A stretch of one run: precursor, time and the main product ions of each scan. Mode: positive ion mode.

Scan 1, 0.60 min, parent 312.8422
Peak m/z,rel_int
80.9473,1000
138.9058,186
196.8643,169
254.8228,18
82.9444,12

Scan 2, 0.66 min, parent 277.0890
Peak m/z,rel_int
277.0874,1000
164.9200,149
156.9536,53
259.1304,35
235.1671,32
217.0856,21
231.1008,21
259.0948,18
231.1362,18
142.9380,18

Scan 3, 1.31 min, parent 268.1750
Peak m/z,rel_int
244.8843,1000
250.1432,799
136.0617,479
144.0933,381
123.0730,377
222.0762,371
260.2379,354
213.2476,349
167.1986,334
122.1289,327

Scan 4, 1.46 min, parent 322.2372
Peak m/z,rel_int
322.2413,1000
230.0144,306
320.2769,303
304.1587,267
238.1667,265
134.9600,261
108.9631,245
71.0583,231

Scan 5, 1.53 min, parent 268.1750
Peak m/z,rel_int
250.1072,1000
250.0685,671
250.1430,617
68.0237,442
236.0919,406
136.0608,397
109.0509,396
232.0934,392
241.1730,389
163.9591,385

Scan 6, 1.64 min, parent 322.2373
Peak m/z,rel_int
209.1645,1000
170.9429,781
139.8407,597
125.8769,572
144.9516,562
203.2527,535
304.1573,502
253.1679,489
131.9656,474
52.9448,467

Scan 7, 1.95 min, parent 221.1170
Peak m/z,rel_int
221.1143,1000
165.0538,362
179.1056,255
203.1051,105
175.1108,88
161.0946,71
193.1202,52
175.0740,40
193.0844,30
203.0680,25

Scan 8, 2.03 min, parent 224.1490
Peak m/z,rel_int
206.0820,1000
164.0712,735
206.1180,636
206.1547,564
69.9514,454
200.9728,440
150.0909,429
100.8618,393
69.9478,379
127.1224,376

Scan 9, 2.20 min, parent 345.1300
Peak m/z,rel_int
345.1299,1000
327.1600,121
302.1243,102
221.1823,76
201.7791,68
276.3151,65
217.0910,64
293.8201,62
256.0857,61
63.0581,61

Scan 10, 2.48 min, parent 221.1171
Peak m/z,rel_int
165.0539,1000
179.1054,839
161.0955,282
203.1026,281
193.1214,161
175.1106,156
175.0738,145
203.1171,142
161.0582,137
203.0687,127

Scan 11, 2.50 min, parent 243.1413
Peak m/z,rel_int
243.1393,1000
149.0952,25
215.1060,20
225.1270,18
197.0932,16
201.1259,15
215.0692,15
197.1304,15
126.0069,15
187.1113,10

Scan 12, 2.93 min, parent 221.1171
Peak m/z,rel_int
221.1138,1000
165.0538,344
179.1057,294
203.1052,147
175.1107,90
161.0953,80
175.0741,60
203.0694,54
215.0481,47
147.0795,46

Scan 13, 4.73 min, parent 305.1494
Peak m/z,rel_int
287.1384,1000
245.1288,320
270.1117,88
242.1178,67
150.0546,53
259.1401,46
287.1614,46
136.0758,29
138.0918,28
259.1709,27

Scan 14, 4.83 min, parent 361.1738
Peak m/z,rel_int
361.1698,1000
204.0623,282
343.1536,48
297.1484,40
315.1589,39
148.0732,32
301.1425,27
315.1227,27
329.1461,25
273.1483,23

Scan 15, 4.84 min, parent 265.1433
Peak m/z,rel_int
265.1400,1000
247.1308,159
205.1218,106
219.1361,105
219.1001,70
201.1269,55
205.0855,52
165.0898,43
229.1217,42
191.0703,39

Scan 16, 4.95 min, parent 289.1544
Peak m/z,rel_int
150.0544,1000
272.1269,602
138.0907,520
164.0699,456
122.0595,373
140.1064,290
244.1328,272
230.1173,264
271.1109,242
97.0643,203

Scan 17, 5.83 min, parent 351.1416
Peak m/z,rel_int
351.1392,1000
333.1680,77
319.1560,48
293.1356,47
323.0925,46
315.1574,41
287.1637,36
259.1305,35
112.9085,29
175.0378,28

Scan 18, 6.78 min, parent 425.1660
Peak m/z,rel_int
207.0906,1000
365.1471,180
235.0965,170
192.0798,161
173.0645,121
379.1490,77
341.1751,56
383.1577,52
323.1375,52
258.1012,51

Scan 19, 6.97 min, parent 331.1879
Peak m/z,rel_int
313.1772,1000
177.0882,991
285.1824,589
313.1411,576
271.1658,474
295.1669,450
257.1515,408
295.1292,387
271.1299,365
147.1122,308

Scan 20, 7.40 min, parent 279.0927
Peak m/z,rel_int
279.0934,1000
261.1478,51
219.1372,31
233.1159,28
219.1008,28
187.1119,27
233.1530,20
201.1622,19
243.1376,19
83.1069,18

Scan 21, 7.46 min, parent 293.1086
Peak m/z,rel_int
293.1086,1000
275.1997,61
275.1632,46
261.1109,41
275.1261,38
151.1110,37
233.1164,32
75.0104,30
261.1478,29
215.1060,24

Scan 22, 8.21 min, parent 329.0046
Peak m/z,rel_int
98.9835,1000
174.9914,185
161.0236,116
176.9885,90
116.9942,86
114.0896,28
140.0091,27
311.1968,27
252.9956,25
283.1661,19

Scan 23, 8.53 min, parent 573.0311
Peak m/z,rel_int
169.0250,1000
124.9991,729
267.0018,293
245.0331,171
343.0085,153
201.0089,90
346.3225,67
136.0969,66
233.0437,65
73.0258,63

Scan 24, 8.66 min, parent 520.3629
Peak m/z,rel_int
520.3635,1000
184.0722,166
243.2847,164
242.2827,156
185.0753,64
474.5674,62
210.0004,58
325.9436,57
426.4815,56
115.0279,52

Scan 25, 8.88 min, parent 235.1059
Peak m/z,rel_int
235.1051,1000
151.0383,424
111.0530,156

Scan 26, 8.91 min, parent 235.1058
Peak m/z,rel_int
235.1052,1000
151.0383,435
111.0529,149
217.1210,9

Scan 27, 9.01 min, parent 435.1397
Peak m/z,rel_int
407.1164,1000
412.1223,783
430.1327,593
389.1059,313
369.0797,124
112.1116,87
435.1356,82
394.1122,76
351.0680,57
417.3156,53

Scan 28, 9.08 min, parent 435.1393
Peak m/z,rel_int
412.1220,1000
430.1326,756
407.1167,523
435.1374,157
389.1058,139
394.1103,108
369.0809,37
257.0605,35
243.0450,28
371.0956,25

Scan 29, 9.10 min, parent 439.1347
Peak m/z,rel_int
434.1285,1000
336.1614,429
416.1181,340
235.0771,124
439.1321,105
248.0855,85
261.0557,82
249.0933,80
411.1160,77
354.1736,76

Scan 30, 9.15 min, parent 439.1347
Peak m/z,rel_int
434.1281,1000
235.0771,312
416.1169,276
336.1609,227
234.0695,201
411.1108,148
248.0847,132
439.1339,94
221.0629,79
398.1101,70

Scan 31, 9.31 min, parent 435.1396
Peak m/z,rel_int
407.1174,1000
389.1066,284
412.1227,269
430.1341,187
369.0810,156
394.1098,38
435.1377,36
312.9447,26
387.0913,25
367.0665,24

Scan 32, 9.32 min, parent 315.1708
Peak m/z,rel_int
315.1689,1000
170.0848,628
154.1077,316
114.9605,31
186.1634,29
297.1819,28
153.1012,26
283.1117,25
269.1887,21
181.0850,21

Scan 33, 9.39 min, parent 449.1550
Peak m/z,rel_int
426.1373,1000
444.1483,820
421.1322,663
403.1211,193
313.0183,126
408.1255,108
449.1544,106
327.0323,92
299.0011,85
317.0120,81

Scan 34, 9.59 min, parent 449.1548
Peak m/z,rel_int
426.1371,1000
421.1319,757
444.1477,745
403.1209,191
449.1526,169
408.1252,113
383.0960,41
385.1087,32
365.0844,27
257.0606,17

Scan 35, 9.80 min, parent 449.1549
Peak m/z,rel_int
421.1322,1000
403.1219,264
426.1374,257
444.1483,203
383.0960,143
449.1492,37
367.0995,30
408.1279,24
401.1052,23
365.0820,23

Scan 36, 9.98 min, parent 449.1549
Peak m/z,rel_int
421.1323,1000
403.1218,357
426.1375,173
383.0952,158
444.1478,126
385.1094,65
401.1053,34
439.1396,31
367.1022,29
445.1638,28

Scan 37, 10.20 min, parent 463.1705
Peak m/z,rel_int
435.1475,1000
440.1527,520
458.1635,495
417.1373,260
397.1111,151
463.1704,128
422.1404,65
379.0999,49
381.1198,30
415.1218,28

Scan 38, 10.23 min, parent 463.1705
Peak m/z,rel_int
435.1472,1000
440.1523,483
458.1631,428
417.1368,281
397.1111,173
463.1694,84
422.1459,48
459.1801,38
379.0998,37
381.1209,37

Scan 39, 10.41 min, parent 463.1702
Peak m/z,rel_int
435.1469,1000
440.1523,711
458.1628,669
417.1367,219
463.1674,149
422.1404,91
397.1101,84
379.0974,31
453.1567,29
381.1187,24

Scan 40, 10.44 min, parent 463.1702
Peak m/z,rel_int
435.1472,1000
440.1525,642
458.1632,586
417.1365,239
463.1674,141
422.1402,96
397.1096,95
379.1012,32
459.1808,23
415.1213,23

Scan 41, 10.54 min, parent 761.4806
Peak m/z,rel_int
443.2025,1000
341.2642,489
184.0723,141
535.4324,31
195.0023,31
133.0849,29
413.1948,28
89.0581,26
185.0752,21
325.2350,15

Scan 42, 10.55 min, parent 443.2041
Peak m/z,rel_int
443.2033,1000
142.9380,32
363.2460,6
323.2546,6

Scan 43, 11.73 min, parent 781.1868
Peak m/z,rel_int
781.1836,1000
102.8541,36
394.8625,34
451.0362,33
768.1589,32
756.3390,32
281.8496,32
730.0033,30
61.0826,30
73.9221,30

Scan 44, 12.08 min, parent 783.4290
Peak m/z,rel_int
555.2180,1000
783.4252,456
556.2212,219
270.9847,110
273.1787,93
329.0260,47
555.3253,29
230.9925,19
288.9933,17
453.2787,16

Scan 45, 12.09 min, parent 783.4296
Peak m/z,rel_int
555.2180,1000
783.4255,463
556.2213,230
270.9846,100
273.1786,87
329.0257,49
288.9948,25
557.2203,19
453.2805,16
307.2230,14

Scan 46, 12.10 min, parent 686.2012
Peak m/z,rel_int
361.0246,1000
359.0266,788
360.0272,473
239.0939,434
91.0567,398
167.0545,363
357.0664,299
355.0687,270
225.0420,256
299.0601,190

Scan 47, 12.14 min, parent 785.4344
Peak m/z,rel_int
557.2191,1000
785.4293,866
556.2207,469
555.2194,171
273.1795,102
270.9854,64
272.9835,50
559.4261,48
274.1837,35
307.2242,33

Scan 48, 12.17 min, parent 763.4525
Peak m/z,rel_int
537.4368,1000
535.4301,869
325.2328,597
536.4336,424
326.2362,338
327.2394,170
285.2411,110
195.0011,104
249.0029,81
307.2227,80

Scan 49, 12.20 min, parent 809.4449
Peak m/z,rel_int
555.2177,1000
809.4401,872
581.2335,528
270.9844,140
329.0259,87
299.1926,82
273.1775,62
627.3164,20
288.9945,19
198.2209,19

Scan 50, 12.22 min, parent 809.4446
Peak m/z,rel_int
555.2180,1000
809.4411,896
581.2338,538
270.9850,119
299.1936,83
556.2214,82
329.0263,68
273.1769,40
582.2297,38
288.9939,25

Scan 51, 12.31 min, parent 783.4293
Peak m/z,rel_int
555.2183,1000
783.4258,484
556.2215,266
270.9848,112
273.1789,95
557.2194,73
329.0264,45
288.9956,21
230.9925,19
274.1825,17

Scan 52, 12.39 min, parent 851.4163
Peak m/z,rel_int
783.4246,1000
555.2175,855
270.9846,81
345.0211,62
273.1787,53
250.1566,33
489.0334,33
96.9070,31
369.8415,31
276.1504,31

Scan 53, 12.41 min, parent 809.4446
Peak m/z,rel_int
555.2183,1000
809.4413,847
581.2343,589
556.2219,177
270.9849,167
582.2372,88
329.0269,80
299.1949,80
273.1801,53
288.9954,35

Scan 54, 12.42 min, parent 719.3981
Peak m/z,rel_int
719.3946,1000
453.2161,158
327.0780,109
593.3719,102
579.3527,94
463.2987,77
314.2272,71
254.8138,50
396.3681,50
332.8885,49

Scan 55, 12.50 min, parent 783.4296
Peak m/z,rel_int
555.2183,1000
783.4260,473
556.2216,220
270.9846,98
273.1789,93
329.0269,52
288.9953,22
230.9924,16
453.2812,15
274.1830,14

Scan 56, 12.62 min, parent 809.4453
Peak m/z,rel_int
555.2181,1000
809.4405,969
581.2331,540
270.9847,161
273.1802,101
299.1940,88
329.0252,73
57.0471,34
732.5847,29
618.1464,27

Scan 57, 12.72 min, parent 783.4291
Peak m/z,rel_int
555.2178,1000
783.4253,488
556.2212,120
270.9850,87
273.1785,84
329.0251,50
288.9933,22
453.2790,15
527.3228,13
230.9934,12

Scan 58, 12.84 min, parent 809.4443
Peak m/z,rel_int
555.2176,1000
809.4401,866
581.2330,738
270.9841,184
299.1937,112
273.1794,92
329.0261,78
556.2166,52
582.2292,42
288.9952,27

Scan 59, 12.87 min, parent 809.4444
Peak m/z,rel_int
555.2178,1000
809.4401,968
581.2335,843
270.9844,199
299.1937,102
582.2358,84
329.0245,83
273.1789,80
556.2238,74
288.9945,37

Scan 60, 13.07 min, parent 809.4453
Peak m/z,rel_int
555.2178,1000
809.4401,871
581.2332,798
270.9848,138
299.1924,102
329.0246,79
273.1780,65
288.9932,45
479.2926,41
198.9724,32

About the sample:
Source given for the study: environmental samples
Acquired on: LTQ Orbitrap Elite
Study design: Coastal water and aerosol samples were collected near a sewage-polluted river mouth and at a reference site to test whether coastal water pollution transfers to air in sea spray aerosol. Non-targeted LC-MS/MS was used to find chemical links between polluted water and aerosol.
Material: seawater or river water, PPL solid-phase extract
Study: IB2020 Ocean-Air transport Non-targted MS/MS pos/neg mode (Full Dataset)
